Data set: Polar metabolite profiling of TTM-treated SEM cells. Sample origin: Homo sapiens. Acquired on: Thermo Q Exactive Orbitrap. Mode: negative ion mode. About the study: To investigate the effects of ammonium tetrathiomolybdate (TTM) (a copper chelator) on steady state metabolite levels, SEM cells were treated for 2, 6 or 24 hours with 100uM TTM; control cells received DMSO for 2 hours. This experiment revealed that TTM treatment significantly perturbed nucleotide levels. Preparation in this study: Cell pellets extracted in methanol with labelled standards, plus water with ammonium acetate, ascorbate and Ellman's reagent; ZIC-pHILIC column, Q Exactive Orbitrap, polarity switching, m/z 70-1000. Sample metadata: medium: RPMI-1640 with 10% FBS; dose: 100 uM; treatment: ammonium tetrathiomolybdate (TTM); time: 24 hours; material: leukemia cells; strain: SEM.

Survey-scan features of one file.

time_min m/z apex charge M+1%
1.75 143.107 1.5e6 - -
1.75 279.044 1.2e6 1 13
1.75 757.098 3.6e5 - -
1.75 155.107 2.9e5 - -
1.75 777.564 2.3e5 - -
1.75 327.144 2.1e5 - -
1.75 101.024 2.0e5 - -
1.75 464.314 1.9e5 - -
1.77 323.034 6.1e5 - -
1.77 747.038 3.1e5 - -
1.77 850.612 3.0e5 - -
1.77 209.118 2.3e5 - -
1.79 106.041 1.2e6 - -
1.79 167.107 5.4e5 - -
1.79 83.025 5.0e5 - -
1.79 154.003 2.4e5 - -
1.79 132.056 2.1e5 - -
1.79 146.926 2.0e5 - -
1.81 422.949 2.2e5 - -
1.83 257.102 2.0e5 - -
1.85 242.176 1.1e6 1 16
1.85 753.566 3.1e5 - -
1.85 856.608 2.4e5 - -
1.85 214.009 2.0e5 - -
1.85 251.128 1.9e5 - -
1.87 646.615 2.6e5 - -
1.87 307.112 2.3e5 - -
1.87 875.623 1.9e5 - -
1.87 255.113 1.9e5 - -
1.89 499.099 2.1e5 - -
1.89 135.971 1.9e5 - -
1.89 85.999 1.9e5 - -
1.91 834.624 2.8e5 - -
1.93 728.561 3.8e5 - -
1.93 238.108 2.2e5 - -
1.95 745.559 4.9e5 - -
1.95 283.191 2.4e5 - -
1.97 185.118 2.8e5 - -
1.98 596.961 8.5e5 1 32
2.00 165.092 5.4e5 - -
2.00 591.942 2.3e5 - -
2.02 135.945 2.3e6 - -
2.02 221.045 8.8e5 1 16
2.02 241.108 4.8e5 - -
2.02 448.306 2.4e5 - -
2.04 203.092 4.9e5 - -
2.04 344.026 2.5e5 - -
2.04 221.081 2.5e5 - -
2.04 413.063 2.3e5 - -
2.04 272.883 2.0e5 - -
2.06 457.052 1.0e6 1 25
2.06 194.905 7.4e5 - -
2.06 393.980 5.3e5 - -
2.06 209.045 4.7e5 - -
2.06 238.127 2.4e5 - -
2.08 197.996 5.2e5 - -
2.08 199.993 2.3e5 - -
2.10 199.097 3.3e5 - -
2.12 195.029 3.3e6 1 9
2.12 129.092 1.2e6 - -
2.12 201.113 4.9e5 - -
2.12 312.054 4.0e5 - -
2.12 213.113 3.2e5 - -
2.12 295.898 3.0e5 - -
2.12 154.087 1.9e5 - -
2.14 245.102 3.0e5 - -
2.14 449.048 1.9e5 - -
2.16 106.041 1.5e6 - -
2.16 299.040 1.0e6 1 17
2.16 83.025 8.4e5 - -
2.16 561.969 2.9e5 - -
2.18 153.022 2.3e5 - -
2.20 109.040 5.8e5 - -
2.20 107.036 3.2e5 - -
2.20 231.087 2.4e5 - -
2.20 261.097 2.2e5 - -
2.22 171.102 1.2e6 - -
2.22 529.996 3.6e5 - -
2.22 175.097 3.4e5 - -
2.22 443.037 2.0e5 - -
2.22 526.164 1.9e5 - -
2.24 648.982 1.3e6 - -
2.24 187.097 7.4e5 - -
2.24 297.025 5.8e5 - -
2.24 183.102 5.3e5 - -
2.24 151.997 4.1e5 - -
2.24 212.020 3.9e5 - -
2.24 334.050 2.4e5 - -
2.24 213.076 2.3e5 - -
2.24 261.061 2.1e5 - -
2.24 255.087 1.9e5 - -
2.26 199.975 3.3e6 1 10
2.26 115.076 1.9e6 1 10
2.26 126.995 1.8e6 1 8
2.26 141.982 1.3e6 - -
2.26 125.987 1.3e6 - -
2.26 482.348 2.8e5 - -
2.26 199.009 2.6e5 - -
2.27 127.985 4.9e5 - -
2.29 239.055 2.3e6 1 14
2.29 167.048 5.5e5 - -
2.29 155.071 4.6e5 - -
2.29 143.979 4.2e5 - -
2.29 71.890 3.1e5 - -
2.29 623.980 2.4e5 - -
2.29 320.034 2.4e5 - -
2.31 147.020 2.7e6 - -
2.31 152.035 1.2e6 - -
2.31 169.087 5.0e5 - -
2.31 246.034 4.3e5 - -
2.31 149.993 3.3e5 - -
2.31 154.063 2.1e5 - -
2.33 129.055 1.3e6 - -
2.35 140.035 5.3e5 - -
2.35 172.025 4.5e5 - -
2.35 162.894 4.2e5 - -
2.35 160.896 3.9e5 - -
2.35 199.061 2.7e5 - -
2.35 350.984 2.3e5 - -
2.35 395.967 2.0e5 - -
2.37 106.041 2.7e6 - -
2.37 116.907 1.0e6 - -
2.37 91.030 5.1e5 - -
2.37 208.025 4.4e5 - -
2.37 107.036 4.1e5 - -
2.37 649.985 3.8e5 - -
2.37 132.056 3.4e5 - -
2.37 120.901 3.3e5 - -
2.39 83.025 7.7e5 - -
2.39 490.880 6.4e5 - -
2.39 109.040 6.2e5 - -
2.39 225.076 5.6e5 - -
2.39 178.983 5.2e5 - -
2.39 242.067 5.0e5 - -
2.39 157.087 3.8e5 - -
2.39 455.320 3.5e5 - -
2.39 456.973 2.1e5 - -
2.39 114.019 2.1e5 - -
2.41 118.904 9.0e5 - -
2.41 151.040 7.0e5 - -
2.41 329.051 6.2e5 - -
2.41 178.981 2.1e5 - -
2.43 131.071 8.4e5 - -
2.43 369.046 2.8e5 - -
2.43 118.030 2.2e5 - -
2.43 136.016 2.1e5 - -
2.43 435.032 1.8e5 - -
2.45 169.014 8.8e5 - -
2.45 306.966 1.9e5 - -
2.49 106.041 1.2e6 - -
2.49 195.066 3.3e5 - -
2.51 91.022 1.7e6 - -
2.51 178.984 6.7e5 - -
2.51 192.066 5.2e5 - -
2.51 179.991 5.2e5 - -
2.51 85.029 3.0e5 - -
2.53 240.051 1.4e6 - -
2.53 129.019 1.2e6 - -
2.53 261.936 1.1e6 - -
2.53 454.317 9.8e5 - -
2.54 121.983 3.5e5 - -
2.54 508.011 2.1e5 - -
2.56 126.011 8.8e5 - -
2.56 371.060 2.1e5 - -
2.58 83.014 1.4e6 - -
2.58 215.019 1.1e6 - -
2.58 322.907 4.5e5 - -
2.58 172.991 3.9e5 - -
2.58 284.023 3.6e5 - -
2.58 139.023 3.1e5 - -
2.58 235.121 2.2e5 - -
2.58 241.054 2.0e5 - -
2.60 186.040 7.1e5 - -
2.60 151.005 6.3e5 - -
2.60 364.060 4.3e5 - -
2.60 201.040 4.2e5 - -
2.60 307.959 3.0e5 - -
2.60 264.051 2.7e5 - -
2.60 280.046 2.7e5 - -
2.60 154.947 2.4e5 - -
2.60 232.924 1.9e5 - -
2.60 222.970 1.8e5 - -
2.62 136.994 1.8e6 - -
2.62 178.984 6.8e5 - -
2.62 192.998 2.1e5 - -
2.64 325.165 2.4e5 - -
2.66 147.020 3.5e6 - -
2.66 220.018 2.7e6 - -
2.66 147.056 2.5e6 1 8
2.66 161.989 2.5e6 1 9
2.66 396.947 1.3e6 1 28
2.66 239.019 1.1e6 - -
2.66 245.066 9.4e5 - -
2.66 136.040 8.2e5 - -
2.66 196.025 8.2e5 - -
2.66 207.029 7.6e5 - -
2.66 219.041 5.8e5 - -
2.66 224.056 5.2e5 - -
2.66 311.040 3.3e5 - -
2.66 123.010 3.2e5 - -
2.66 217.035 3.0e5 - -
2.66 135.002 2.3e5 - -
2.66 124.002 2.3e5 - -
2.66 272.883 2.3e5 - -
2.66 235.024 2.2e5 - -
2.68 150.990 2.2e6 1 10
2.68 241.035 1.9e6 1 13
2.68 182.009 9.4e5 - -
2.68 258.920 5.8e5 - -
2.68 225.003 5.1e5 - -
2.68 143.071 3.4e5 - -
2.68 295.045 2.8e5 - -
2.68 174.997 2.4e5 - -
2.68 277.056 2.3e5 - -
2.68 127.076 2.1e5 - -
2.68 201.076 1.9e5 - -
2.70 136.994 2.0e6 1 9
2.70 407.001 1.2e6 1 15
2.70 468.952 7.6e5 - -
2.70 180.030 4.4e5 - -
2.70 179.034 2.9e5 - -
2.70 742.953 2.2e5 - -
2.72 226.072 8.4e5 - -
2.72 261.061 8.2e5 - -
2.72 327.035 5.4e5 - -
2.72 198.954 4.0e5 - -
2.72 148.988 3.7e5 - -
2.72 418.035 2.7e5 - -
2.72 185.009 2.6e5 - -
2.74 194.045 1.7e6 1 12
2.74 106.041 1.2e6 - -
2.74 211.024 8.5e5 - -
2.74 83.025 5.9e5 - -
2.74 350.045 4.9e5 - -
2.74 179.988 4.3e5 - -
2.74 237.040 3.5e5 - -
2.74 254.030 2.2e5 - -
2.74 298.913 1.9e5 - -
2.76 153.019 2.3e5 - -
2.78 178.014 2.6e5 - -
2.78 190.054 2.5e5 - -
2.78 159.029 2.3e5 - -
2.78 348.977 2.2e5 - -
2.80 165.019 2.7e6 1 11
2.80 194.011 2.4e6 - -
2.80 270.061 2.1e6 1 13
2.80 255.050 1.6e6 - -
2.80 254.066 1.3e6 1 13
2.80 172.958 8.9e5 - -
2.80 359.001 8.5e5 - -
2.80 122.002 7.0e5 - -
2.80 179.000 5.6e5 - -
2.80 297.025 5.6e5 - -
2.80 389.008 5.4e5 - -
2.80 238.035 4.4e5 - -
2.80 213.004 3.5e5 - -
2.80 582.990 3.4e5 - -
2.80 108.045 3.3e5 - -
2.80 415.006 3.1e5 - -
2.80 150.056 2.9e5 - -
2.80 98.949 2.9e5 - -
2.80 221.021 2.7e5 - -
2.80 291.072 2.5e5 - -
2.80 149.035 2.2e5 - -
2.80 208.061 1.8e5 - -
2.82 182.045 3.1e6 1 9
2.82 154.998 2.2e6 1 10
2.82 199.024 1.6e6 - -
2.82 229.035 1.0e6 - -
2.82 453.024 9.2e5 - -
2.82 157.014 9.1e5 - -
2.82 225.040 8.0e5 - -
2.82 111.008 5.2e5 - -
2.82 210.077 4.3e5 - -
2.82 180.995 3.3e5 - -
2.82 146.024 2.6e5 - -
2.82 206.046 2.3e5 - -
2.82 265.035 2.2e5 - -
2.82 327.072 2.2e5 - -
2.82 96.999 1.9e5 - -
2.82 109.029 1.9e5 - -
2.83 353.049 1.5e6 1 20
2.83 106.041 6.8e5 - -
2.83 82.030 5.4e5 - -
2.83 126.019 4.7e5 - -
2.83 322.049 4.3e5 - -
2.85 289.056 3.5e5 - -
2.85 260.049 2.2e5 - -
2.85 268.046 1.9e5 - -
2.87 178.051 8.2e5 - -
2.87 186.113 4.7e5 - -
2.87 299.077 2.0e5 - -
2.87 181.061 1.8e5 - -
2.89 189.040 1.5e6 - -
2.89 226.035 1.3e6 - -
2.89 313.056 8.6e5 - -
2.89 154.051 6.7e5 - -
2.89 222.040 6.6e5 - -
2.89 192.030 5.7e5 - -
2.89 224.020 5.6e5 - -
2.89 181.014 4.4e5 - -
2.89 110.024 4.0e5 - -
2.89 265.046 3.3e5 - -
2.89 157.050 3.0e5 - -
2.89 138.056 2.2e5 - -
2.89 336.898 2.1e5 - -
2.91 198.040 1.1e6 - -
2.91 328.013 4.0e5 - -
2.91 283.045 4.0e5 - -
2.91 267.050 3.7e5 - -
2.91 128.035 3.4e5 - -
2.91 310.002 3.2e5 - -
2.91 257.066 2.8e5 - -
2.91 197.012 2.1e5 - -
2.91 134.061 2.0e5 - -
2.91 229.071 1.9e5 - -
2.91 255.014 1.9e5 - -
2.93 213.040 1.0e6 - -
2.93 127.040 4.9e5 - -
2.93 312.072 2.6e5 - -
2.93 284.077 2.4e5 - -
2.95 106.041 1.5e6 - -
2.95 139.051 5.9e5 - -
2.95 209.056 2.0e5 - -
2.97 147.020 3.1e6 - -
2.97 259.045 1.5e6 - -
2.97 210.040 1.1e6 - -
2.97 196.061 9.3e5 - -
2.97 202.035 7.8e5 - -
2.97 181.050 5.6e5 - -
2.97 253.035 4.9e5 - -
2.97 359.062 3.9e5 - -
2.97 98.025 3.8e5 - -
2.97 315.072 3.6e5 - -
2.97 285.025 2.5e5 - -
2.97 319.066 2.3e5 - -
2.97 294.061 2.1e5 - -
2.99 137.024 7.5e5 - -
2.99 462.898 7.3e5 - -
2.99 480.890 5.6e5 - -
2.99 414.919 5.1e5 - -
2.99 285.061 4.8e5 - -
2.99 149.000 3.4e5 - -
2.99 269.066 3.0e5 - -
2.99 347.098 2.9e5 - -
2.99 325.056 2.5e5 - -
2.99 308.981 2.4e5 - -
2.99 266.066 2.3e5 - -
2.99 169.050 2.3e5 - -
2.99 173.018 2.3e5 - -
2.99 264.051 2.1e5 - -
2.99 370.929 2.0e5 - -
2.99 341.051 2.0e5 - -
2.99 170.046 2.0e5 - -
2.99 123.045 1.9e5 - -
3.01 139.040 7.5e5 - -
3.01 297.061 5.0e5 - -
3.01 123.020 3.6e5 - -
3.01 355.067 2.3e5 - -
3.01 197.056 2.1e5 - -
3.03 392.985 1.8e6 1 19
3.03 287.040 1.5e6 1 11
3.03 142.051 5.1e5 - -
3.03 469.055 5.0e5 - -
3.03 317.051 4.7e5 - -
3.03 211.061 4.6e5 - -
3.03 166.998 2.6e5 - -
3.03 287.077 2.5e5 - -
3.05 110.991 3.4e6 - -
3.05 152.971 2.0e6 - -
3.05 151.963 1.1e6 - -
3.05 260.922 1.1e6 - -
3.05 124.040 7.9e5 - -
3.05 426.286 5.7e5 - -
3.05 178.985 4.4e5 - -
3.05 187.061 3.6e5 - -
3.05 343.067 3.3e5 - -
3.05 303.072 2.4e5 - -
3.05 179.002 1.9e5 - -
3.07 106.041 2.4e6 - -
3.07 273.061 8.0e5 - -
3.07 111.056 4.8e5 - -
3.07 177.996 3.0e5 - -
3.07 264.072 2.4e5 - -
3.07 145.051 2.2e5 - -
3.08 410.959 2.9e6 - -
3.08 168.030 2.0e6 1 12
3.08 183.029 1.4e6 - -
3.08 363.108 6.7e5 - -
3.08 168.966 6.4e5 - -
3.08 185.045 6.2e5 - -
3.08 317.087 5.1e5 - -
3.08 319.969 4.3e5 - -
3.08 143.035 3.9e5 - -
3.08 258.061 3.7e5 - -
3.08 345.046 3.7e5 - -
3.08 427.044 2.7e5 - -
3.08 135.045 2.1e5 - -
3.08 349.008 1.9e5 - -
3.10 83.014 1.3e6 - -
